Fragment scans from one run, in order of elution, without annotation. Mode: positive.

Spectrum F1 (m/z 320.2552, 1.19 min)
strong (>30%): 290.0483
medium (5-30%): 161.9418 189.9939 272.0309 291.0374
weak (<5%): 180.9740

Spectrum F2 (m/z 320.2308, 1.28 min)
strong (>30%): 290.0732
medium (5-30%): 161.9609 189.9580 272.0350 291.0454
weak (<5%): 301.0854

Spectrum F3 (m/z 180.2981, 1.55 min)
strong (>30%): 123.0602 153.0146 158.8029 162.8975
medium (5-30%): 133.9585 134.9594 151.0532 161.9334
weak (<5%): 138.9236

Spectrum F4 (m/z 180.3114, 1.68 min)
strong (>30%): 118.0845 120.0912 124.0217 149.0396
medium (5-30%): 144.9578 148.1458 160.8326
weak (<5%): 162.0180

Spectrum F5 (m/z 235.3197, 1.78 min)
strong (>30%): 131.0200 159.0262 167.1745 189.0160 191.0708 192.0284 192.9999 217.0493
medium (5-30%): 105.0463 121.0736 130.1297 132.9246 135.0219 158.0218 161.0511 163.0878 172.9860 174.9615 176.0208 176.9905 178.9645 214.9283

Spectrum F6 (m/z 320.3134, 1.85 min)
strong (>30%): 290.0727
medium (5-30%): 161.9862 189.9554 272.0504 291.0692
weak (<5%): 164.9792 211.1354 300.9252

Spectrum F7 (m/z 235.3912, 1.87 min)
strong (>30%): 159.0500 163.0380 173.1779 176.0094 188.9857 189.1763 191.1528 191.9685 192.9740 206.9043 217.0716
medium (5-30%): 133.1013 136.0531 149.0617 161.0530 164.8671 164.9958 171.0847 172.8344 197.0219 205.0841 214.9949

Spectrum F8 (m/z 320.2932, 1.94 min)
strong (>30%): 290.0663
medium (5-30%): 161.9720 190.0067 272.0810 291.0700 301.0698
weak (<5%): 149.8692 288.9817

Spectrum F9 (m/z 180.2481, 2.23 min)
strong (>30%): 119.0184 120.0435 134.1159 153.0960 161.0306
medium (5-30%): 110.1153 160.0051 176.8968

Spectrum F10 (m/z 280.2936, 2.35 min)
strong (>30%): 180.0248
medium (5-30%): 148.0335 153.0003 181.0180 182.0373

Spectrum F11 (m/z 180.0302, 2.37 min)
strong (>30%): 152.9907 159.9602
medium (5-30%): 110.1470 119.0841 147.9891 160.2098 161.0530 162.0217 165.9277

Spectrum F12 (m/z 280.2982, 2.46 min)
strong (>30%): 180.0369
medium (5-30%): 153.0287 181.0165 182.0101
weak (<5%): 120.0746 148.0285 229.9932

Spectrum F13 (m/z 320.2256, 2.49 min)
strong (>30%): 290.0384
medium (5-30%): 162.0186 189.9943 272.0623 291.0818

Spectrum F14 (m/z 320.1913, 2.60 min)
strong (>30%): 290.0354
medium (5-30%): 161.9511 190.0119 272.0391 291.0922
weak (<5%): 163.0643 165.1230

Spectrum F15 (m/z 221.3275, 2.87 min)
strong (>30%): 131.1557 161.0413 161.1980 192.9466 202.1027
medium (5-30%): 146.9595 148.8343 163.1157 176.1154 178.0839 178.8713 185.1775 190.1155 193.9273 202.9314 203.2139
weak (<5%): 167.0820

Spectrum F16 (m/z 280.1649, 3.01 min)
strong (>30%): 180.0064
medium (5-30%): 153.0559 182.0298
weak (<5%): 147.9998 230.0212 262.0392 263.2990

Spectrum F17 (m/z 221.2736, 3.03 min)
strong (>30%): 120.0413 159.0460 161.0219 165.0538 184.9593 201.0257 202.0641 202.9505
medium (5-30%): 121.1463 131.9907 135.0836 147.0219 149.1155 157.1097 193.0204 205.0509
weak (<5%): 162.1740 178.8960 197.9554

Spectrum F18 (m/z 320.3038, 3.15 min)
strong (>30%): 290.0669
medium (5-30%): 161.9896 189.9587 272.0663 291.1036
weak (<5%): 180.9810 190.9835 302.9967

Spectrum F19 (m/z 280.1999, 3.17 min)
strong (>30%): 179.9875
medium (5-30%): 147.9920 153.0680 182.0412
weak (<5%): 120.0398 150.0180 180.9741 252.1072 262.0566

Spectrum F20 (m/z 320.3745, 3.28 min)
strong (>30%): 290.0709
medium (5-30%): 161.9563 189.9983 272.0141 291.1064
weak (<5%): 181.0251 288.8519

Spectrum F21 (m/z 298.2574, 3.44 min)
strong (>30%): 180.0244 280.0230
medium (5-30%): 278.9749 281.0275
weak (<5%): 153.0248 180.9945 182.0695

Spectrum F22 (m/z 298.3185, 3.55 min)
strong (>30%): 180.0465 280.0291
medium (5-30%): 279.1320 281.0478
weak (<5%): 153.0132 180.9893 280.7065

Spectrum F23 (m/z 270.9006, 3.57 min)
strong (>30%): 183.0110 251.0461
medium (5-30%): 181.0299 185.0603 223.1598 226.9409 233.0135 253.1055
weak (<5%): 140.9821 167.0219 170.9511 183.8761 187.0653 225.8038 227.8034 254.0219

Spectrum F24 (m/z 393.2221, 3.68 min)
strong (>30%): 216.0496 300.0564 375.0619
medium (5-30%): 217.0261 301.0603 333.0258 343.0765 361.0428 362.1044 376.0542
weak (<5%): 344.0006

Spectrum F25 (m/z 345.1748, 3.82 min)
strong (>30%): 313.0487
medium (5-30%): 160.0398 169.0087 314.0132 327.0831 328.0477
weak (<5%): 325.9794

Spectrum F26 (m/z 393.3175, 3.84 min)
strong (>30%): 216.1285 268.1544 300.0163 375.0218 376.0322
medium (5-30%): 259.8970 267.0216 268.9895 273.9912 277.9906 291.0596 301.0231 305.0538 316.0214 321.2092 323.8654 332.9700 359.2055 361.0633 370.6900 370.9033 374.1679

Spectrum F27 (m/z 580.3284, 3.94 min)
strong (>30%): 237.9295 287.0108 289.0369 517.0885
medium (5-30%): 239.9220 271.0521 288.0551 291.0084 331.9785 349.9473 425.0745 515.1476 516.1657 516.7144 518.1465 519.1431
weak (<5%): 273.0606 352.0081

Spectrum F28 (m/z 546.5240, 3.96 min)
strong (>30%): 203.9887 316.0278 483.2111
medium (5-30%): 177.9217 204.9740 206.0150 298.0565 317.0245 318.0807 484.2006
weak (<5%): 317.8149

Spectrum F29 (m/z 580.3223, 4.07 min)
strong (>30%): 237.8935 287.0338 289.0226 296.9431 304.9938 307.0260 517.0747 543.0436 560.8947 561.9351
medium (5-30%): 279.0398 281.0412 281.9935 306.0090 321.0567 349.9987 396.9896 425.0962 516.1267 518.1012 561.1672 562.9348

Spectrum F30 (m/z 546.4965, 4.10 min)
strong (>30%): 271.1143 509.8396 510.8394 511.8590 527.8396 528.8718 529.8539
medium (5-30%): 203.9529 249.0354 273.0790 296.9944 308.8528 310.9585 316.0736 320.0367 484.9153 508.8643 526.9001 527.0713 530.8339 531.8053 532.8434

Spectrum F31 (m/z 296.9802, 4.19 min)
strong (>30%): 278.9764
medium (5-30%): 180.0337 183.0432 251.1274 279.9941

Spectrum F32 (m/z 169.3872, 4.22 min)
strong (>30%): 121.1421 149.0516 151.0529 152.0841
medium (5-30%): 149.9878

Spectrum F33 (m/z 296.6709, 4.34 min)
strong (>30%): 278.9547
medium (5-30%): 182.9926 251.0778 276.9520 278.0566
weak (<5%): 184.0649

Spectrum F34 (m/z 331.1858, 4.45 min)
strong (>30%): 128.0814 211.0549
medium (5-30%): 212.0829 267.0007 283.1047 285.1448 286.0734 294.0938 303.0633 312.0403 313.1101 314.0534
weak (<5%): 149.0440 204.0745 236.9679 255.0270 266.0798 273.0125 287.0122 299.0526 301.1941 311.0943

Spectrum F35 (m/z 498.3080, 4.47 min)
strong (>30%): 239.0717 240.9790 384.9568 454.1505 467.0349 469.0897 479.0260 480.0589 480.9977
medium (5-30%): 269.1432 334.9528 341.0674 379.0878 409.0072 409.9348 441.1488 449.9919 452.9409 456.0063 462.0831 463.9952 482.0262

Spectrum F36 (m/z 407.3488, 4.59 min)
strong (>30%): 343.1637 389.1083
medium (5-30%): 361.1449 390.0893
weak (<5%): 344.1401

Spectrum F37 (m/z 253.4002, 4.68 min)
strong (>30%): 141.0150 165.0370 235.1082
medium (5-30%): 121.0333 155.0443 165.9721 177.0846 179.0469 190.9933 205.0706 238.0530
weak (<5%): 167.0983 169.0876 186.9906 207.0854 209.1794 221.1467 233.1006 234.2430 243.0532

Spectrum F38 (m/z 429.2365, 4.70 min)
strong (>30%): 312.0441 330.0349 401.1302
medium (5-30%): 140.0861 186.9728 238.0063 265.0250 268.0565 286.0806 294.0437 295.0323 312.9958 324.9763 327.1852 331.0542 391.0253 402.1180 409.0274 411.0471 412.0958
weak (<5%): 236.9931 339.9922

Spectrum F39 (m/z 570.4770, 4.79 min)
strong (>30%): 525.8881 526.9230 527.8702
medium (5-30%): 311.9264 347.9082 349.8628
weak (<5%): 313.9251 524.9656 550.9082

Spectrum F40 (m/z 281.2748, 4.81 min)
strong (>30%): 180.0397
medium (5-30%): 123.0531 152.9858 163.1467 166.0533 181.0030 183.1481 244.0843 245.0219 262.8440 263.0186
weak (<5%): 107.0215 124.1470 145.9594 150.9903 176.1466 181.9808 188.0534 252.1125

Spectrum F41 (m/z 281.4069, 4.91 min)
strong (>30%): 179.9723
medium (5-30%): 109.1082 136.9593 181.1312 182.0249 248.1159 253.1212 262.0472 262.9344 264.0269 264.8966
weak (<5%): 141.1781 157.1780 167.9007 239.0530 249.0216

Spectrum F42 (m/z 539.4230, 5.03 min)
strong (>30%): 281.0035
medium (5-30%): 281.9951 282.9933 356.9850 519.9625 521.0372 522.9669
weak (<5%): 253.1217 264.9572 278.9548 477.9296 495.0588

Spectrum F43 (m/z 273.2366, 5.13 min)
strong (>30%): 121.0328 150.9996 178.9909 189.0242 231.0623
medium (5-30%): 127.0864 147.0309 184.9361 212.9435 232.9850 243.0652 253.2787 254.1172 254.9660 255.9102
weak (<5%): 107.0547 144.0532 145.9907 197.0784 235.2913 236.9733 255.1416

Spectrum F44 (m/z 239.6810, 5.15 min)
strong (>30%): 220.9899
medium (5-30%): 156.9717 168.9615 178.9958 180.9933 185.0458 192.9485 194.9795 196.9905 210.9616
weak (<5%): 133.0604 161.0713 163.0502 193.1409 195.9114 209.9717 221.8668

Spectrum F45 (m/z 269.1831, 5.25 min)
strong (>30%): 141.0594 207.0412 209.0931 225.0525 251.0928
medium (5-30%): 111.0781 165.1019 175.1152 179.0563 181.0564 193.0371 205.1166 219.0413 233.0876 237.0506 249.0380 252.1218
weak (<5%): 139.0511 173.0164 195.0886 210.0557 223.0931

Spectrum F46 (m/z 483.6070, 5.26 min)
strong (>30%): 446.0099 462.9830 464.0146 465.0052 465.9512 467.9282 470.0035
medium (5-30%): 280.9396 391.0608 392.0209 410.0395 423.9557 431.1020 436.9835 440.0063 441.0363 441.9888 444.9505 447.0374 466.9695 469.0417 471.9441

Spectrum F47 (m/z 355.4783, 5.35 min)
strong (>30%): 336.9940 338.9915
medium (5-30%): 338.0124

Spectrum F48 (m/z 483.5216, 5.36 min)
strong (>30%): 393.2718 399.8971 438.8661 445.8528 446.9742 455.0123 463.5248 464.0990 465.0483 465.8900 468.0201 474.0847
medium (5-30%): 225.0859 320.1155 321.0531 346.0226 358.8656 394.0843 437.8970 445.0847 446.3055 462.8679

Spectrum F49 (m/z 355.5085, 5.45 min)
strong (>30%): 337.0097
medium (5-30%): 338.0302 338.9940

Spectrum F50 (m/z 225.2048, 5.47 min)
strong (>30%): 165.0542 179.0377 181.0549 195.0015 207.0701
medium (5-30%): 103.1140 108.9758 113.0945 132.9906 135.1132 137.1293 147.0352 157.0051 159.0234 161.1735 167.1176 175.1947 186.9597 192.9618 205.0984 205.9603 207.9298

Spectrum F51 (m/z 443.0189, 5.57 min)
strong (>30%): 353.0063 354.9787 407.0375 423.0022 424.0312 424.9962
medium (5-30%): 235.1990 354.0403 356.0623 356.9992 366.9906 369.0219 371.0047 381.0121 382.9677 384.9981 388.9789 398.9481 405.0240 408.0618 426.0024 427.0233

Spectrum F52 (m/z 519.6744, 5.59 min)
strong (>30%): 358.0996 475.0563 503.0959
medium (5-30%): 233.0977 263.0919 278.9778 430.9965 432.9407 443.0772 461.0858 472.9482 474.1778 475.9601 476.9828 481.9642 483.0445 484.1419 484.9927 500.0181 501.0418 501.8578 502.0822

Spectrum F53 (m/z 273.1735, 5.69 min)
strong (>30%): 126.9949 151.0003
medium (5-30%): 123.0560 231.0179
weak (<5%): 194.9801 212.9579

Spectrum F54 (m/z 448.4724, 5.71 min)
strong (>30%): 373.0002 385.1495 429.0010 431.0765
medium (5-30%): 149.0132 290.9995 307.0095 313.0577 357.0013 358.8518 371.0156 373.9726 374.9821 386.9767 389.0953 390.9453 403.1641 411.0382 412.0412 412.9926 419.1010 429.9995

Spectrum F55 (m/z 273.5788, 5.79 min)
strong (>30%): 126.9576 150.9922 202.9473 218.0238 226.9280 230.9356 254.1694 255.0782
medium (5-30%): 144.0946 152.1319 171.9663 193.0829 200.9281 212.9089 214.8294 216.8367 228.0843 237.1291 244.8774 256.1879 256.9038 258.9279

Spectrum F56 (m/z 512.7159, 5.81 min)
strong (>30%): 265.0657 271.0262 388.9553 391.0038 396.0384 441.0417 443.0308 453.1453 459.0110 460.0296 460.9737 476.9778 479.0169 493.0317 495.1188
medium (5-30%): 253.0238 390.0095 476.0326 480.9626 483.2002 494.0208 496.0603

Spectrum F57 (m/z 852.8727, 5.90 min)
strong (>30%): 706.3771 707.3505
medium (5-30%): 398.3286 708.3566
weak (<5%): 399.2552 560.3488

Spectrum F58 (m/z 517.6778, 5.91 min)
strong (>30%): 390.0219 392.9763 427.9148 444.9720 463.0294 475.9761 479.8922 480.2298 480.9629 497.9549 498.9722 500.8892 501.9902
medium (5-30%): 223.1471 261.0221 262.8562 393.9907 418.1468 452.2106 456.0535 479.6572 482.0061

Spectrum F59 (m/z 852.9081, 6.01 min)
strong (>30%): 706.3575 707.3522
medium (5-30%): 398.3348 399.3024 708.3569
weak (<5%): 560.2431

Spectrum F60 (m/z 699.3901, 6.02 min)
strong (>30%): 481.1433 637.0851 655.1455 681.1158
medium (5-30%): 340.1065 366.1036 384.0288 385.0169 437.1356 464.1468 480.0893 482.0974 492.0583 638.1176 639.1037 656.1399 663.0565 664.1968 679.9198 682.0909 683.1484
weak (<5%): 241.0457

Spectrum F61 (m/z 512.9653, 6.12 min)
strong (>30%): 396.0622
medium (5-30%): 253.0345 370.0823 397.0579 453.1154 493.1769
weak (<5%): 336.0150 337.0981 390.9899 398.1310 454.1523 494.0779 495.1404 496.9280

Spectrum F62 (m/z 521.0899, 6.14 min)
strong (>30%): 501.0154 502.9635 504.0058 505.0112
medium (5-30%): 281.0329 332.9573 392.9971 394.9823 429.0119 430.9594 447.9786 449.0044 466.9562 469.0589 473.2026 475.0070 483.3870 483.9804 485.1044 485.7818 486.9678 501.9573

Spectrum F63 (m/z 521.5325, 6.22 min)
strong (>30%): 273.0641 503.0173
medium (5-30%): 265.0568 266.9961 275.0709 410.9356 431.9729 443.0315 445.9818 448.9926 467.0699 473.0623 476.9471 484.1104 484.9879 487.2127 491.0747 502.0243 504.0015 504.9966
weak (<5%): 422.8669 474.0999

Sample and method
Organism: Fungi
MS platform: amaZon X
Study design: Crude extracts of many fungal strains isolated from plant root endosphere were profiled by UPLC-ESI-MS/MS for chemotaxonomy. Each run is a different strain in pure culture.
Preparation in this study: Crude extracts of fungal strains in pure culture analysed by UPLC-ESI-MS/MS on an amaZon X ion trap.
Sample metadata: method: UPLC-ESI-MS/MS, amaZon X; material: crude extract of pure fungal culture; setting: root endosphere isolate
Study: Metabolomics-based chemotaxonomy of root endophytic fungi - UPLC-ESI-MS/MS dataset
Keywords: Endophytes, Fungi
